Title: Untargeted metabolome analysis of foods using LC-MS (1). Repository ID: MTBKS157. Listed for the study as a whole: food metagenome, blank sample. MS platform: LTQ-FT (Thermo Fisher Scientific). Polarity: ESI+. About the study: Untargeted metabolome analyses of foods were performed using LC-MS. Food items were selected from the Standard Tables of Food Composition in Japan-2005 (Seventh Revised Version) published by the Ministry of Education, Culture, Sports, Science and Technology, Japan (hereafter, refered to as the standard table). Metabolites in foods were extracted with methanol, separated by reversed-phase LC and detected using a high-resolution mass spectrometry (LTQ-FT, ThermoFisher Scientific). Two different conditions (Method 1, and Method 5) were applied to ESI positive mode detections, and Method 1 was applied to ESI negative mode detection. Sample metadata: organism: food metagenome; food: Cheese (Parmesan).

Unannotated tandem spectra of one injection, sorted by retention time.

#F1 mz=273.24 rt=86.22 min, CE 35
strong (>30%): 256.24 256.98
medium (5-30%): 120.80 147.13 166.35 174.18 184.30 192.31 203.99 214.96 216.11 220.33 228.24 239.27
weak (<5%): 146.00 198.04 211.17 225.08 254.51

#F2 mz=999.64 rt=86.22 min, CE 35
strong (>30%): 329.96 397.56 411.64 419.98 421.26 437.07 540.33

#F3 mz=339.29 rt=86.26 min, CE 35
strong (>30%): 121.02 149.00 247.33 265.32 321.30
medium (5-30%): 107.01 108.95 110.93 123.17 135.01 151.02 152.86 163.11 165.12 167.13 181.10 191.15 195.14 269.27 292.28 322.27
weak (<5%): 205.12 279.53 303.10

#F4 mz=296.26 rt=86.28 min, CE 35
strong (>30%): 260.21 278.22 279.30
medium (5-30%): 164.98 172.25 190.02 214.27 233.08 238.04 250.34 253.05 255.12 255.77 268.27
weak (<5%): 219.25 222.20 235.23 266.21

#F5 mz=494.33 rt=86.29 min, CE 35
strong (>30%): 476.36
medium (5-30%): 183.97

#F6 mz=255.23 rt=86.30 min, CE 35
strong (>30%): 238.13
medium (5-30%): 171.36 185.96 220.24
weak (<5%): 172.19

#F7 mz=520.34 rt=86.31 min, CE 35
strong (>30%): 183.99 502.43

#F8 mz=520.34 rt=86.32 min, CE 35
strong (>30%): 504.22
medium (5-30%): 184.10 185.99 337.44
weak (<5%): 164.22 185.19

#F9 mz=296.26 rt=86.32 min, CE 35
strong (>30%): 278.18
medium (5-30%): 100.12 130.16 133.00 150.11 161.07 196.78 205.07 212.50 214.76 220.01 222.13 236.18 260.16 268.20
weak (<5%): 171.86 238.09 250.22 279.09

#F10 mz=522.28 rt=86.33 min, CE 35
strong (>30%): 183.97 503.45 504.42
medium (5-30%): 185.07 337.36
weak (<5%): 263.27 417.29

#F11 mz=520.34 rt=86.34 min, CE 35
strong (>30%): 184.02 502.42

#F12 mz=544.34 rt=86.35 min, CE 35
strong (>30%): 526.55
medium (5-30%): 184.05 455.64 479.77 480.50 485.44 525.90
weak (<5%): 267.24 467.21 509.37

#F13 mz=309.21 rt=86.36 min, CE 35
strong (>30%): 291.24

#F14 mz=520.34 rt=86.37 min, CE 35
strong (>30%): 184.07 502.48

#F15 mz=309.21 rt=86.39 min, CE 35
strong (>30%): 291.20

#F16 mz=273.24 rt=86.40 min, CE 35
strong (>30%): 255.18
medium (5-30%): 171.75 185.11 187.29 215.00 231.02 237.30 245.22
weak (<5%): 175.21 256.08

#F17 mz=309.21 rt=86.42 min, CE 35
strong (>30%): 291.17

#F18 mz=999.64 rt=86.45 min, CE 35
strong (>30%): 337.67 533.34 879.77 896.07 938.03 938.71 944.52 981.14
medium (5-30%): 503.48 655.41 877.74

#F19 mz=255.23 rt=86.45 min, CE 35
strong (>30%): 238.21
medium (5-30%): 186.17 200.20 220.26
weak (<5%): 172.14

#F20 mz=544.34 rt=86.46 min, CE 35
strong (>30%): 526.43 527.50
medium (5-30%): 184.00

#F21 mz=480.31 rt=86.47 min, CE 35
strong (>30%): 339.40
medium (5-30%): 462.31

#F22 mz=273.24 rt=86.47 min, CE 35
strong (>30%): 255.11
medium (5-30%): 78.76 119.10 131.13 156.81 163.15 209.67 228.18 231.16 237.09 245.21 256.22

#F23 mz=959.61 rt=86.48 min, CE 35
strong (>30%): 339.25 480.28 480.96
medium (5-30%): 340.66 481.61 520.31 594.33 601.53 620.78 634.29 654.58 676.46 747.43 798.59 819.42 856.76 870.91 916.47 930.44

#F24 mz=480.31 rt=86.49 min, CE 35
strong (>30%): 340.44 341.48 464.34
medium (5-30%): 184.01 339.47

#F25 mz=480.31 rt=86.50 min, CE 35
strong (>30%): 339.30
medium (5-30%): 462.19

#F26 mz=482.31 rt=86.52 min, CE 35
strong (>30%): 339.42 340.36 341.45 464.46

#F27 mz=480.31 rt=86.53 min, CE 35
strong (>30%): 339.32
medium (5-30%): 462.35

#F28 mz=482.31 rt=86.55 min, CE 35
strong (>30%): 340.41 341.45 464.32
medium (5-30%): 184.07 339.35 447.05

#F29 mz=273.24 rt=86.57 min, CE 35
strong (>30%): 214.58 242.93 256.45 257.23
medium (5-30%): 169.16 174.07 180.33 186.03 192.06 193.19 197.05 225.27 227.18 227.88 238.39 245.75
weak (<5%): 229.03

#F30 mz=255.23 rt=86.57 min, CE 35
strong (>30%): 238.16
medium (5-30%): 220.20
weak (<5%): 186.07

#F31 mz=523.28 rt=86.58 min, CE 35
strong (>30%): 505.23
medium (5-30%): 184.27 337.35 338.28 504.24
weak (<5%): 369.59

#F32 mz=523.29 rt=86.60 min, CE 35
strong (>30%): 504.24 505.18
medium (5-30%): 183.97 185.95 264.23 337.46 338.33 418.28

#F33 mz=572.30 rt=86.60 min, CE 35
strong (>30%): 387.39
medium (5-30%): 397.48 554.26

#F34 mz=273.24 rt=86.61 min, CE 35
strong (>30%): 157.12 232.92 255.90 256.93
medium (5-30%): 169.90 186.64 196.30 214.34 228.18 242.09 244.05 246.21
weak (<5%): 67.14

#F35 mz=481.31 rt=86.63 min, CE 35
strong (>30%): 339.49 340.35
medium (5-30%): 463.20

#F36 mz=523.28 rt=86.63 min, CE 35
strong (>30%): 504.30 505.25
medium (5-30%): 183.99 337.31 338.42 418.21
weak (<5%): 264.32 417.47

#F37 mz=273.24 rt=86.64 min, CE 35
strong (>30%): 256.28 257.27
medium (5-30%): 83.88 133.59 148.01 167.03 175.11 186.12 191.07 214.40 217.26 224.98 228.21 232.79 238.62 243.13 245.86 253.61 259.63
weak (<5%): 113.90 162.08

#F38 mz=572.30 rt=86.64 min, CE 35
strong (>30%): 387.41
medium (5-30%): 425.36 554.22
weak (<5%): 536.29

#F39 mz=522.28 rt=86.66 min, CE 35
strong (>30%): 337.41 503.55 504.27
medium (5-30%): 184.02 263.27 417.30

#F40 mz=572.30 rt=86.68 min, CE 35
strong (>30%): 387.32
medium (5-30%): 554.18
